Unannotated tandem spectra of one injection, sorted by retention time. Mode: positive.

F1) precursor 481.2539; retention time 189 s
m/z 130.0444 : 43, 139.0470 : 60, 159.0435 : 45, 181.0463 : 100, 222.0708 : 44, 225.0737 : 43, 234.0843 : 42, 265.1409 : 42, 299.0875 : 42, 364.1751 : 42.

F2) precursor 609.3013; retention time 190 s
m/z 175.0368 : 15, 241.0788 : 13, 293.1043 : 16, 311.1650 : 13, 366.1415 : 35, 486.6895 : 14, 496.6902 : 14, 505.1943 : 16, 606.2191 : 38, 609.3097 : 100.

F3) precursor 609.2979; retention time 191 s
m/z 264.1342 : 19, 267.1564 : 20, 293.1421 : 19, 324.1373 : 19, 328.1520 : 19, 351.1856 : 30, 365.1392 : 47, 419.0968 : 19, 607.2223 : 22, 609.3054 : 100.

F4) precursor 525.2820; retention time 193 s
m/z 153.0494 : 24, 181.0430 : 27, 212.1039 : 24, 233.0441 : 22, 249.0270 : 22, 281.1143 : 28, 283.1541 : 33, 522.2667 : 36, 523.2644 : 40, 525.2875 : 100.

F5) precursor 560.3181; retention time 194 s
m/z 167.0666 : 36, 173.0596 : 34, 227.1327 : 33, 261.0409 : 33, 299.1770 : 30, 309.1250 : 34, 337.1035 : 43, 543.3054 : 100, 544.3019 : 91, 560.3262 : 83.

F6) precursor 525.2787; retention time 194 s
m/z 181.0493 : 12, 251.1104 : 12, 267.1586 : 15, 283.1556 : 13, 337.0962 : 16, 415.2588 : 15, 522.2494 : 16, 523.2397 : 14, 523.2849 : 17, 525.2846 : 100.

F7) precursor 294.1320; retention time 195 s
m/z 135.0556 : 24, 137.0592 : 19, 181.0787 : 24, 195.1875 : 21, 199.1309 : 25, 203.0512 : 20, 222.0945 : 21, 235.1238 : 22, 279.1437 : 19, 294.1345 : 100.

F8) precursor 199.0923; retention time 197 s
m/z 77.8772 : 27, 107.1000 : 39, 125.0922 : 26, 156.9695 : 49, 179.0595 : 40, 181.0814 : 32, 184.1259 : 32, 197.1277 : 32, 199.0936 : 100.

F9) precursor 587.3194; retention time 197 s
m/z 133.0854 : 25, 167.0706 : 29, 203.0342 : 26, 283.1593 : 50, 287.1579 : 26, 303.1422 : 28, 349.1836 : 36, 461.1748 : 27, 499.2757 : 36, 587.3199 : 100.

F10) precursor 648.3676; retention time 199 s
m/z 309.1705 : 54, 351.1555 : 51, 364.0726 : 54, 383.2192 : 63, 393.2232 : 49, 456.2428 : 48, 534.6867 : 61, 631.3522 : 100, 633.3623 : 64, 648.3771 : 73.

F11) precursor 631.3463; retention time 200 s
m/z 155.0776 : 78, 240.1465 : 68, 277.0956 : 72, 332.1664 : 74, 420.1360 : 69, 499.2663 : 97, 549.0025 : 70, 568.2991 : 77, 622.3448 : 100, 628.7823 : 72.

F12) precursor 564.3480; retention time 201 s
m/z 183.0710 : 33, 232.1457 : 34, 265.1411 : 38, 275.1115 : 37, 283.1619 : 38, 323.1755 : 43, 353.2234 : 54, 547.3291 : 100, 548.3477 : 46, 560.9218 : 43.

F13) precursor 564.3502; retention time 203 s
m/z 265.1346 : 55, 267.1868 : 57, 295.1501 : 76, 307.1479 : 77, 324.1483 : 92, 331.1806 : 71, 360.2132 : 100, 556.3259 : 72, 559.1647 : 57, 564.3560 : 74.

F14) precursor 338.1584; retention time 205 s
m/z 156.9870 : 15, 174.1453 : 15, 188.1066 : 21, 197.1139 : 15, 216.2224 : 14, 219.1234 : 38, 260.1766 : 14, 263.1488 : 14, 297.1700 : 23, 338.1634 : 100.

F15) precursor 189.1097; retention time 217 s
m/z 109.0700 : 19, 125.0957 : 33, 135.0812 : 17, 139.9639 : 19, 149.9650 : 16, 153.0902 : 15, 171.1007 : 100, 172.1104 : 15, 174.0927 : 20, 189.1107 : 40.

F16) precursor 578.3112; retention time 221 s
m/z 265.1364 : 17, 337.1692 : 15, 349.1807 : 16, 437.2367 : 16, 545.2872 : 17, 575.2855 : 19, 575.7875 : 17, 575.8542 : 18, 576.6327 : 17, 578.3186 : 100.

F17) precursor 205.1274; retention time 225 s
m/z 121.1042 : 58, 143.0750 : 65, 157.9185 : 58, 161.1160 : 38, 167.9836 : 42, 178.1193 : 100, 179.1187 : 40, 197.0634 : 61.

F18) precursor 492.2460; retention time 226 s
m/z 233.0751 : 8, 281.1368 : 11, 413.1401 : 8, 463.9400 : 10, 481.7563 : 10, 488.9225 : 8, 489.2476 : 17, 489.7596 : 13, 490.2779 : 17, 492.2530 : 100.

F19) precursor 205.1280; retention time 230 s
m/z 127.0073 : 13, 135.0811 : 7, 146.0352 : 10, 149.0694 : 10, 165.1223 : 12, 177.0464 : 18, 178.1206 : 36, 185.0806 : 20, 203.1108 : 15, 205.1299 : 100.

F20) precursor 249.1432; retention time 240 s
m/z 114.0095 : 16, 119.0866 : 18, 190.0579 : 20, 198.9876 : 22, 215.0211 : 27, 228.0816 : 25, 229.1138 : 16, 233.0683 : 20, 247.1261 : 19, 249.1456 : 100.

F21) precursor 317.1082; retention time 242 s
m/z 135.0557 : 58, 149.0600 : 100, 199.1309 : 51, 218.0994 : 57, 251.0883 : 66, 263.1191 : 52, 279.1190 : 50, 304.1063 : 54, 304.1375 : 59, 315.1574 : 74.

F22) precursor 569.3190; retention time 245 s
m/z 238.1026 : 28, 251.0882 : 27, 315.1024 : 31, 365.1441 : 29, 402.1813 : 28, 566.2960 : 36, 566.3928 : 29, 567.0515 : 30, 567.3146 : 100, 567.6659 : 28.

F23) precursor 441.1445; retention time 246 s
m/z 127.8294 : 95, 217.2036 : 89, 261.8000 : 89, 265.1053 : 90, 304.2518 : 84, 329.1511 : 90, 385.0952 : 84, 438.9781 : 100, 439.1783 : 84, 439.2291 : 90.

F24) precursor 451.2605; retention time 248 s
m/z 111.0430 : 25, 179.0274 : 25, 234.1084 : 20, 242.0003 : 21, 245.1338 : 22, 341.1245 : 23, 351.2221 : 23, 361.2029 : 25, 407.6641 : 21, 449.2443 : 100.

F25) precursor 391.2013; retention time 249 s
m/z 185.0831 : 18, 227.1199 : 18, 228.1295 : 16, 237.0901 : 15, 245.1337 : 19, 249.1930 : 19, 375.2113 : 15, 389.1927 : 22, 389.2510 : 25, 391.2068 : 100.

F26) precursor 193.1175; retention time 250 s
m/z 107.0855 : 13, 108.1199 : 19, 121.0997 : 12, 133.0668 : 14, 133.1043 : 15, 149.1057 : 13, 161.0553 : 14, 183.0686 : 17, 191.1377 : 12, 193.1202 : 100.

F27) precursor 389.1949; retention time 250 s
m/z 162.9629 : 46, 164.0777 : 44, 195.0790 : 46, 211.9992 : 49, 261.0567 : 53, 307.1542 : 44, 335.1691 : 51, 369.1357 : 42, 371.1818 : 47, 387.1639 : 100.

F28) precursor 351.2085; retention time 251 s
m/z 108.0683 : 16, 217.1159 : 18, 234.1848 : 20, 240.1063 : 18, 259.0349 : 18, 277.7486 : 16, 279.0903 : 17, 323.1917 : 20, 349.1659 : 40, 349.1977 : 100.

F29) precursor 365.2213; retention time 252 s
m/z 123.0813 : 43, 154.2038 : 35, 193.1242 : 37, 250.1116 : 35, 267.1280 : 37, 311.6638 : 52, 335.1913 : 40, 363.1370 : 55, 363.1725 : 78, 363.2186 : 100.

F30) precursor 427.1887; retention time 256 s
m/z 93.0707 : 29, 105.0297 : 33, 110.0971 : 28, 113.1017 : 28, 125.0566 : 30, 183.1064 : 35, 265.1375 : 26, 330.1416 : 27, 425.2334 : 53, 427.1925 : 100.

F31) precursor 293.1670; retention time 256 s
m/z 95.0473 : 47, 140.1145 : 53, 164.0880 : 53, 209.1181 : 43, 213.0236 : 54, 229.9943 : 43, 231.0580 : 48, 258.7946 : 57, 277.1319 : 47, 291.1572 : 100.

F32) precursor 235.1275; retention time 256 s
m/z 109.0990 : 20, 121.0998 : 20, 135.0526 : 21, 182.0683 : 17, 187.0679 : 20, 195.1208 : 20, 233.0751 : 29, 233.1157 : 17, 233.1412 : 24, 235.1283 : 100.

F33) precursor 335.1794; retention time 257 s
m/z 133.9938 : 9, 151.0761 : 9, 179.8969 : 13, 198.0987 : 11, 225.1484 : 10, 241.8924 : 10, 277.1255 : 9, 290.1541 : 12, 333.2020 : 11, 335.1844 : 100.

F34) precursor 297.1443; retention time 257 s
m/z 128.0593 : 83, 141.0681 : 76, 189.0702 : 83, 199.0790 : 100, 202.0797 : 95, 215.0883 : 93, 222.1006 : 81, 223.0835 : 78, 233.2295 : 86, 249.1149 : 81.

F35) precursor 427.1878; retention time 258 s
m/z 145.0987 : 51, 166.8095 : 50, 177.0545 : 55, 193.9827 : 60, 201.1301 : 50, 223.1370 : 52, 275.1260 : 71, 391.2327 : 51, 397.1444 : 67, 425.2256 : 100.

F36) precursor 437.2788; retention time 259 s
m/z 201.1077 : 38, 257.1486 : 41, 310.1900 : 37, 345.1765 : 37, 372.0151 : 50, 393.0933 : 41, 399.1899 : 41, 434.7441 : 57, 435.2315 : 100, 435.2723 : 77.

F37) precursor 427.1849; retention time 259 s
m/z 98.0454 : 41, 187.1471 : 43, 191.0830 : 43, 247.0898 : 46, 331.0757 : 46, 364.1033 : 42, 379.2673 : 41, 413.1487 : 48, 425.2154 : 100, 425.2948 : 54.

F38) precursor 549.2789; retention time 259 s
m/z 125.0924 : 90, 242.0752 : 78, 295.1492 : 65, 410.4749 : 66, 422.2197 : 68, 443.8675 : 66, 504.7251 : 75, 529.4763 : 79, 546.3294 : 100, 547.2791 : 73.

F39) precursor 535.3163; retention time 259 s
m/z 295.1664 : 26, 295.2074 : 27, 301.1359 : 30, 338.2303 : 27, 371.1518 : 31, 393.2669 : 26, 410.8863 : 24, 421.1366 : 25, 533.2668 : 30, 535.3139 : 100.

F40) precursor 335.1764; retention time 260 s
m/z 96.0865 : 23, 111.0663 : 26, 149.0428 : 23, 273.0982 : 20, 275.1446 : 21, 299.1843 : 25, 318.1418 : 21, 333.1715 : 36, 333.2079 : 25, 335.1797 : 100.

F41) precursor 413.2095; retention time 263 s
m/z 131.0860 : 87, 137.1361 : 91, 167.0666 : 71, 175.0421 : 81, 179.1395 : 69, 210.1055 : 71, 224.1311 : 75, 261.0634 : 65, 377.2400 : 100, 411.2028 : 96.

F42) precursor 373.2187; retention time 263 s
m/z 93.0688 : 69, 111.0788 : 59, 169.0870 : 70, 235.0872 : 56, 242.2154 : 78, 246.1362 : 58, 315.0532 : 56, 325.2094 : 100, 337.1875 : 58, 339.1750 : 64.

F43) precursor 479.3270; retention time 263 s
m/z 123.0482 : 33, 149.0596 : 27, 163.0723 : 28, 178.0808 : 29, 233.1291 : 32, 251.1616 : 100, 290.2116 : 27, 305.0939 : 28, 314.9154 : 28, 477.2487 : 34.

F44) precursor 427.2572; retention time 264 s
m/z 191.0992 : 62, 211.1366 : 76, 259.0764 : 74, 261.1469 : 62, 325.0585 : 61, 355.1949 : 66, 407.1622 : 61, 407.2281 : 64, 412.2343 : 72, 425.2477 : 100.

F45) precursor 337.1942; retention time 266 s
m/z 112.1490 : 19, 132.8350 : 19, 171.0755 : 18, 189.1288 : 19, 207.0927 : 26, 246.1641 : 21, 266.1073 : 21, 306.1539 : 21, 335.1804 : 38, 337.1929 : 100.

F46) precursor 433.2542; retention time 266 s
m/z 109.1010 : 55, 198.8921 : 54, 227.1265 : 56, 242.2141 : 64, 247.1394 : 57, 283.0844 : 60, 320.6773 : 62, 335.1874 : 62, 415.2381 : 100, 415.2892 : 61.

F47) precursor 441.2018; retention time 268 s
m/z 134.9586 : 17, 197.0775 : 17, 197.1166 : 15, 241.1190 : 16, 261.1153 : 21, 317.1411 : 18, 351.1406 : 15, 406.1912 : 18, 408.2355 : 16, 441.2057 : 100.

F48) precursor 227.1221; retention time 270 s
m/z 109.1011 : 9, 109.8550 : 10, 113.0953 : 9, 125.0966 : 11, 161.1337 : 10, 195.1542 : 11, 208.9817 : 11, 209.1084 : 10, 225.1184 : 14, 227.1243 : 100.

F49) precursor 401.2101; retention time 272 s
m/z 122.8517 : 12, 157.0842 : 11, 182.1515 : 13, 226.1169 : 12, 227.1314 : 10, 249.1900 : 12, 297.9834 : 12, 384.1976 : 12, 399.2092 : 13, 401.2126 : 100.

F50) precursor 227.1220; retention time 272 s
m/z 121.1041 : 35, 135.0834 : 31, 185.0399 : 35, 186.1570 : 32, 193.1020 : 33, 195.0346 : 29, 199.1308 : 29, 207.1350 : 36, 211.1742 : 31, 227.1259 : 100.

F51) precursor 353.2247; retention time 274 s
m/z 123.0438 : 11, 145.0963 : 11, 147.1848 : 13, 198.8755 : 11, 245.1131 : 11, 290.1643 : 16, 291.1823 : 11, 296.1073 : 15, 351.2162 : 29, 353.2297 : 100.

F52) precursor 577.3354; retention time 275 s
m/z 201.0229 : 35, 206.9182 : 34, 237.1242 : 38, 261.1120 : 100, 323.1775 : 32, 337.1068 : 99, 338.1085 : 89, 514.1678 : 40, 558.1531 : 34, 577.3289 : 83.

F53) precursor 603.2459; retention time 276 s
m/z 227.1328 : 23, 229.9159 : 22, 261.1029 : 35, 272.1055 : 23, 363.2225 : 23, 365.1311 : 100, 366.1435 : 41, 513.2294 : 25, 572.9396 : 27, 590.5477 : 30.

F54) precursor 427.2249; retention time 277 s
m/z 209.0768 : 11, 251.1578 : 11, 261.1104 : 11, 286.0259 : 12, 306.2030 : 11, 319.1896 : 11, 407.2831 : 11, 425.2059 : 20, 425.2435 : 27, 427.2280 : 100.

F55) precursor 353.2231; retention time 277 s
m/z 125.0656 : 27, 128.0638 : 23, 133.0991 : 25, 203.8235 : 25, 205.1640 : 31, 288.9146 : 25, 319.2394 : 21, 332.6600 : 21, 351.2122 : 50, 353.2277 : 100.

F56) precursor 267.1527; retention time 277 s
m/z 107.0877 : 15, 109.0679 : 18, 133.1014 : 16, 163.1181 : 19, 164.1136 : 15, 207.0999 : 15, 246.0614 : 17, 265.1384 : 16, 265.1993 : 16, 267.1545 : 100.

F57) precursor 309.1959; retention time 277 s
m/z 93.0592 : 53, 165.0507 : 44, 178.1685 : 45, 182.9827 : 41, 211.1738 : 37, 218.0055 : 47, 235.1331 : 47, 275.1971 : 42, 291.1916 : 100, 307.1503 : 41.

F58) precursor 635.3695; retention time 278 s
m/z 160.8662 : 83, 165.0636 : 84, 232.1578 : 97, 297.1221 : 97, 307.1582 : 95, 449.2385 : 81, 487.0940 : 91, 492.4414 : 84, 633.2094 : 100, 633.3345 : 81.

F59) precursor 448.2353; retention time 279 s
m/z 107.0507 : 71, 111.0831 : 73, 171.0234 : 70, 189.2194 : 71, 198.9289 : 76, 259.1024 : 69, 379.2440 : 71, 433.2646 : 100, 445.2602 : 73, 448.2385 : 100.

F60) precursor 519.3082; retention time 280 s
m/z 121.0652 : 61, 251.1420 : 58, 267.1638 : 67, 267.1898 : 67, 305.1451 : 68, 307.1859 : 56, 337.1108 : 52, 371.1208 : 58, 477.2731 : 68, 517.2663 : 100.

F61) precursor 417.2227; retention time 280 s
m/z 94.0815 : 67, 169.9889 : 60, 191.0691 : 100, 205.0642 : 56, 214.1260 : 59, 227.1207 : 66, 343.2818 : 81, 401.2003 : 55, 415.2296 : 67, 417.2285 : 79.

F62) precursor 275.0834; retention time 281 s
m/z 82.8963 : 80, 173.1379 : 89, 179.1100 : 59, 184.0664 : 100, 213.9278 : 59, 229.9911 : 93, 231.9512 : 71, 257.9690 : 62, 273.1304 : 79, 273.1797 : 77.

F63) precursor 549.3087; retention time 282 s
m/z 266.1494 : 30, 319.1891 : 30, 334.1932 : 33, 335.7779 : 34, 337.1945 : 30, 459.2870 : 33, 533.2953 : 31, 538.5036 : 32, 547.2976 : 69, 549.3051 : 100.

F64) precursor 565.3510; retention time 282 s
m/z 135.0555 : 46, 205.0982 : 49, 221.1195 : 46, 252.1173 : 47, 367.2044 : 48, 395.2108 : 50, 468.9604 : 45, 502.2856 : 51, 562.3262 : 44, 563.3574 : 100.

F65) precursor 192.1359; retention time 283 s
m/z 105.0726 : 16, 119.0490 : 27, 142.9013 : 16, 175.8224 : 10, 192.1366 : 100.

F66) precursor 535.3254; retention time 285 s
m/z 129.0206 : 46, 174.0351 : 59, 191.1105 : 50, 263.1678 : 52, 307.1408 : 80, 363.1962 : 44, 370.9678 : 46, 411.1446 : 50, 533.3056 : 100, 533.3608 : 79.

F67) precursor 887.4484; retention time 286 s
m/z 131.0839 : 35, 303.1079 : 46, 388.2035 : 40, 392.0995 : 32, 407.0865 : 35, 428.1707 : 32, 455.2239 : 100, 501.2701 : 33, 535.3364 : 35, 562.1906 : 33.

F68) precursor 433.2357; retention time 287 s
m/z 94.0758 : 12, 97.1036 : 25, 223.0955 : 12, 227.1284 : 51, 245.1395 : 31, 246.1412 : 17, 397.2197 : 36, 415.2339 : 100, 416.2328 : 20, 431.2490 : 15.

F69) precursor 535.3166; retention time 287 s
m/z 224.1402 : 36, 233.1505 : 47, 346.1090 : 41, 352.1262 : 37, 431.3105 : 47, 487.7092 : 35, 515.3286 : 36, 517.3072 : 53, 533.2781 : 100, 533.3018 : 63.

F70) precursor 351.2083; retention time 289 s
m/z 119.0866 : 84, 198.1210 : 71, 251.0977 : 96, 262.1417 : 74, 310.6876 : 94, 334.1971 : 75, 335.2239 : 68, 349.1478 : 74, 349.2006 : 90, 349.2417 : 100.

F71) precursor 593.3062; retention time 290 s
m/z 293.1382 : 75, 297.1526 : 55, 313.1341 : 57, 315.1131 : 56, 347.1869 : 61, 349.1961 : 79, 365.1335 : 100, 409.1929 : 60, 421.0624 : 56, 591.3423 : 71.

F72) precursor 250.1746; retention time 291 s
m/z 83.9945 : 16, 114.9400 : 23, 135.0487 : 19, 163.1078 : 17, 191.0937 : 16, 192.0662 : 23, 193.9782 : 16, 208.0964 : 26, 233.1532 : 23, 250.1771 : 100.

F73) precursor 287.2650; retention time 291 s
m/z 135.1157 : 19, 135.1319 : 17, 139.1103 : 20, 177.0913 : 17, 185.0913 : 22, 226.2166 : 100, 231.0942 : 35, 234.8400 : 17, 270.2449 : 20, 287.2682 : 39.

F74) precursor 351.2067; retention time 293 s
m/z 107.0939 : 40, 121.0670 : 36, 128.0615 : 45, 153.0937 : 35, 185.1348 : 32, 210.9661 : 48, 253.0666 : 42, 331.0718 : 43, 336.1468 : 40, 349.2000 : 100.

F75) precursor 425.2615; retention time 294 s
m/z 200.0561 : 26, 226.2129 : 27, 259.1375 : 27, 270.2381 : 27, 271.0952 : 25, 355.0827 : 25, 381.2857 : 28, 388.1758 : 25, 423.2326 : 49, 425.2653 : 100.

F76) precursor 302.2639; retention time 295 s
m/z 164.9125 : 9, 183.1712 : 10, 236.2353 : 18, 264.2275 : 23, 265.2411 : 9, 266.2475 : 100, 267.2473 : 33, 268.2546 : 9, 284.2529 : 14, 285.2797 : 9.

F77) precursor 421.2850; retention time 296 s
m/z 109.0657 : 32, 165.8467 : 31, 167.1128 : 29, 305.1066 : 28, 334.1934 : 32, 373.2093 : 32, 393.1203 : 32, 419.2387 : 73, 419.2836 : 44, 421.2868 : 100.

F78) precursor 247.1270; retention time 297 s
m/z 132.0195 : 12, 135.0564 : 63, 167.1435 : 21, 202.1189 : 32, 210.1629 : 26, 227.1114 : 21, 245.0878 : 28, 247.1309 : 100.

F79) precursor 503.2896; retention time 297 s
m/z 244.1663 : 64, 360.1370 : 69, 360.1861 : 66, 435.2703 : 95, 445.7261 : 63, 476.6595 : 60, 487.3477 : 75, 501.2427 : 59, 501.2968 : 59, 503.2906 : 100.

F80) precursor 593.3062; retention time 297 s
m/z 163.1204 : 39, 207.1069 : 46, 209.0535 : 43, 313.2184 : 37, 333.2069 : 53, 499.2612 : 36, 546.4724 : 36, 590.6096 : 39, 591.2910 : 100, 591.3334 : 58.

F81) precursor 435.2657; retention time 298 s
m/z 282.1541 : 14, 301.1733 : 10, 302.2000 : 11, 391.2518 : 12, 417.1912 : 10, 429.1670 : 12, 433.1801 : 17, 433.2513 : 32, 433.4038 : 14, 435.2711 : 100.

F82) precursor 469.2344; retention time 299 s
m/z 123.0414 : 28, 165.0709 : 34, 194.1932 : 32, 225.0167 : 30, 283.1145 : 32, 372.3445 : 34, 413.2652 : 29, 453.3474 : 32, 467.2527 : 41, 469.2367 : 100.

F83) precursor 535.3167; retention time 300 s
m/z 231.1183 : 50, 263.0963 : 51, 269.1223 : 54, 310.1473 : 66, 351.1998 : 62, 367.2502 : 50, 421.2354 : 51, 497.2726 : 53, 533.2874 : 100, 535.3201 : 92.

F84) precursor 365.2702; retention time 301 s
m/z 116.0674 : 49, 147.0761 : 43, 174.1374 : 45, 221.1583 : 42, 241.1438 : 45, 307.2768 : 100, 319.1612 : 44, 321.2982 : 43, 362.0400 : 44, 363.1822 : 45.

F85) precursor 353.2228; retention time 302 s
m/z 202.0627 : 20, 240.0756 : 20, 333.1685 : 20, 333.2189 : 21, 337.1840 : 22, 344.1380 : 20, 351.0959 : 22, 351.1759 : 20, 351.2137 : 100, 353.2275 : 28.

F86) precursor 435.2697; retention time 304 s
m/z 82.0505 : 22, 84.8797 : 16, 114.1306 : 19, 155.0973 : 18, 233.1138 : 19, 427.7871 : 20, 433.1804 : 25, 433.2262 : 47, 433.2430 : 33, 435.2655 : 100.

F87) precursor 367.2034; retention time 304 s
m/z 199.0100 : 9, 254.1155 : 11, 307.1857 : 16, 339.7322 : 11, 364.7145 : 10, 365.1347 : 100, 365.1793 : 15, 365.1902 : 10, 365.2191 : 13, 365.2743 : 13.

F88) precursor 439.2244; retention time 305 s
m/z 84.0968 : 72, 138.9954 : 69, 182.0792 : 76, 221.0784 : 75, 228.1058 : 80, 303.0869 : 68, 353.6927 : 75, 386.2489 : 73, 420.2342 : 68, 436.2729 : 100.

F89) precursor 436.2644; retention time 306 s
m/z 199.9717 : 72, 222.1777 : 72, 251.1231 : 87, 275.1674 : 69, 293.1930 : 81, 374.0485 : 71, 377.2348 : 76, 411.0959 : 73, 433.2516 : 100, 434.2631 : 69.

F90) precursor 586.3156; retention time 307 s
m/z 211.0937 : 83, 224.1047 : 75, 365.1548 : 73, 394.7291 : 89, 419.2398 : 73, 495.1487 : 73, 523.0297 : 75, 564.8511 : 85, 579.3470 : 76, 583.3309 : 100.

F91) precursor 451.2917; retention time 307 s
m/z 107.0858 : 24, 141.0375 : 25, 147.1222 : 23, 203.1367 : 28, 229.0660 : 22, 246.0430 : 25, 341.1506 : 31, 433.2642 : 32, 449.2504 : 100, 449.2946 : 34.

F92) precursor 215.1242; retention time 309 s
m/z 105.0578 : 88, 128.9798 : 74, 175.8276 : 82, 196.1676 : 46, 197.0188 : 80, 197.0439 : 26, 197.1445 : 70, 200.0419 : 64, 208.1051 : 100.

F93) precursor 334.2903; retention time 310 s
m/z 197.0104 : 28, 243.0886 : 27, 267.1117 : 26, 277.1724 : 28, 315.2086 : 25, 316.2848 : 100, 317.2923 : 25, 319.1787 : 28, 330.6590 : 26, 334.2937 : 81.

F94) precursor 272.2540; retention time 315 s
m/z 91.9240 : 9, 152.1444 : 12, 183.1710 : 9, 219.1529 : 9, 224.2373 : 9, 230.0153 : 10, 236.2370 : 11, 243.7965 : 10, 254.2483 : 100, 255.2510 : 27.

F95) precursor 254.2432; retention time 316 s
m/z 97.0662 : 40, 119.0583 : 40, 121.1019 : 35, 149.1300 : 46, 151.1591 : 39, 173.1301 : 42, 221.1078 : 45, 237.1791 : 35, 237.2312 : 32, 254.2459 : 100.

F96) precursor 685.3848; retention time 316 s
m/z 171.1407 : 31, 453.1526 : 25, 495.2183 : 36, 652.3543 : 45, 652.8481 : 29, 676.3810 : 25, 682.7047 : 28, 683.3054 : 40, 683.4096 : 43, 685.3912 : 100.

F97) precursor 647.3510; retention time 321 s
m/z 107.0940 : 11, 337.1112 : 10, 337.1163 : 17, 402.2780 : 9, 430.2120 : 9, 503.2565 : 11, 516.3144 : 10, 629.3423 : 9, 633.3582 : 9, 647.3596 : 100.

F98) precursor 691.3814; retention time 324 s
m/z 185.1267 : 29, 276.1456 : 31, 342.1729 : 33, 352.2380 : 34, 405.1850 : 30, 487.3090 : 29, 499.2487 : 29, 682.2582 : 42, 689.4349 : 29, 691.3776 : 100.

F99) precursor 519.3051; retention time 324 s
m/z 211.1339 : 14, 218.0025 : 17, 273.1012 : 14, 291.1857 : 14, 311.1335 : 16, 463.2954 : 15, 516.3545 : 15, 517.2906 : 23, 517.3086 : 27, 519.3124 : 100.

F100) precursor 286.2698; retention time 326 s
m/z 95.0900 : 30, 114.9465 : 35, 151.1176 : 27, 187.9647 : 24, 201.7939 : 26, 226.1619 : 24, 245.0757 : 28, 268.2602 : 100, 268.3232 : 28, 286.2657 : 78.

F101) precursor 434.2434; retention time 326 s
m/z 171.1394 : 62, 195.0986 : 36, 249.1418 : 36, 337.1400 : 36, 371.1937 : 36, 413.7271 : 43, 415.7254 : 38, 420.1891 : 35, 432.7002 : 42, 434.2482 : 100.

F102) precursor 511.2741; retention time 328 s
m/z 133.0830 : 12, 171.1390 : 11, 172.1398 : 7, 293.2161 : 7, 375.1809 : 6, 470.1169 : 6, 500.3016 : 6, 508.8021 : 6, 509.2942 : 7, 511.2802 : 100.

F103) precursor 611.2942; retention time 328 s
m/z 164.1339 : 79, 222.1272 : 88, 325.2238 : 88, 338.0653 : 100, 409.1570 : 83, 423.2137 : 86, 461.2603 : 88, 577.3292 : 91, 588.9767 : 83, 609.3778 : 98.

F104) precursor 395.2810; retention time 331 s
m/z 145.0987 : 93, 161.0959 : 69, 237.1548 : 100, 245.1225 : 64, 249.1777 : 68, 293.0976 : 71, 304.2488 : 68, 329.1228 : 88, 335.6617 : 85, 393.2628 : 71.

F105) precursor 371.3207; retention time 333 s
m/z 109.1425 : 4, 137.1266 : 4, 168.8151 : 4, 187.1031 : 4, 253.2176 : 6, 254.2477 : 33, 255.2466 : 5, 268.2630 : 100, 269.2673 : 24, 270.2783 : 5.

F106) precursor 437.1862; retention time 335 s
m/z 149.0596 : 85, 226.9528 : 80, 295.1490 : 73, 351.2076 : 97, 375.2314 : 68, 378.1436 : 100, 412.1820 : 62, 434.5279 : 79, 435.2237 : 59, 435.2663 : 77.

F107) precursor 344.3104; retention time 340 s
m/z 105.0330 : 11, 163.0749 : 15, 225.2176 : 9, 242.2484 : 9, 278.2791 : 15, 279.2863 : 9, 308.2940 : 100, 309.2986 : 31, 326.3020 : 21, 327.3097 : 12.

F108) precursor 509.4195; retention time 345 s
m/z 109.0616 : 23, 127.0342 : 21, 159.1239 : 21, 178.1339 : 22, 203.1250 : 26, 266.2094 : 100, 363.7954 : 29, 437.6952 : 21, 466.9244 : 22, 507.2766 : 22.

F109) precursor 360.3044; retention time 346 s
m/z 103.0543 : 17, 127.1126 : 20, 132.1017 : 15, 132.1408 : 16, 213.7968 : 17, 214.1782 : 22, 217.1625 : 16, 255.2324 : 26, 322.2670 : 24, 360.3064 : 100.

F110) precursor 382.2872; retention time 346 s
m/z 100.9837 : 89, 148.0042 : 61, 185.0966 : 78, 255.1698 : 67, 295.1554 : 78, 325.1802 : 100, 337.0994 : 82, 348.1404 : 74, 354.6997 : 70, 364.2165 : 67.

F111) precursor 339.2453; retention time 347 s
m/z 95.0899 : 14, 135.0786 : 11, 173.1169 : 8, 181.0919 : 9, 190.1346 : 9, 219.0997 : 8, 299.1663 : 10, 337.1049 : 100, 337.1970 : 8, 337.2308 : 14.

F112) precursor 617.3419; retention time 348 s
m/z 99.9661 : 52, 107.0855 : 54, 183.1750 : 100, 264.2726 : 76, 282.2854 : 85, 300.2945 : 55, 301.2975 : 68, 415.2323 : 82, 429.2514 : 75, 599.3422 : 63.

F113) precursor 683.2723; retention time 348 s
m/z 227.2014 : 34, 265.1469 : 35, 279.1664 : 33, 337.1108 : 56, 338.1091 : 82, 366.1396 : 70, 475.2482 : 33, 652.7319 : 38, 677.4099 : 36, 683.2816 : 100.

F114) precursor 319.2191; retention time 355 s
m/z 143.9787 : 22, 149.0692 : 19, 161.1337 : 20, 219.2089 : 19, 248.1386 : 15, 263.2482 : 22, 265.2379 : 16, 304.2416 : 16, 316.3213 : 19, 319.2235 : 100.

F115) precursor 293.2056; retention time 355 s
m/z 119.0887 : 54, 167.8675 : 47, 179.0701 : 42, 203.1362 : 40, 214.0618 : 49, 224.1220 : 39, 253.1835 : 50, 277.2180 : 43, 291.2068 : 43, 293.2085 : 100.

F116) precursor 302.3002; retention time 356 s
m/z 85.8672 : 32, 160.9997 : 37, 169.1904 : 33, 193.0272 : 30, 240.2763 : 44, 253.2753 : 39, 284.2932 : 100, 285.2959 : 73, 290.2283 : 33, 302.3013 : 84.

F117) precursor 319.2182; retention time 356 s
m/z 155.0749 : 28, 169.1231 : 18, 243.7809 : 29, 273.0909 : 18, 279.0667 : 25, 280.2150 : 21, 299.1698 : 29, 301.2044 : 21, 317.3246 : 22, 319.2228 : 100.

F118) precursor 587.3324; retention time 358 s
m/z 163.1535 : 53, 212.1499 : 47, 227.1300 : 50, 228.1325 : 67, 239.0926 : 44, 245.1409 : 48, 337.0941 : 82, 415.2262 : 71, 552.3322 : 49, 569.3307 : 100.

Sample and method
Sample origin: Homo sapiens
Acquired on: maXis
Sample: clinical group: healthy; method: electrospray ionization (positive), C18 reverse phase, maXis Impact; material: skin swab; extract: ethanol-water (1:1)
Data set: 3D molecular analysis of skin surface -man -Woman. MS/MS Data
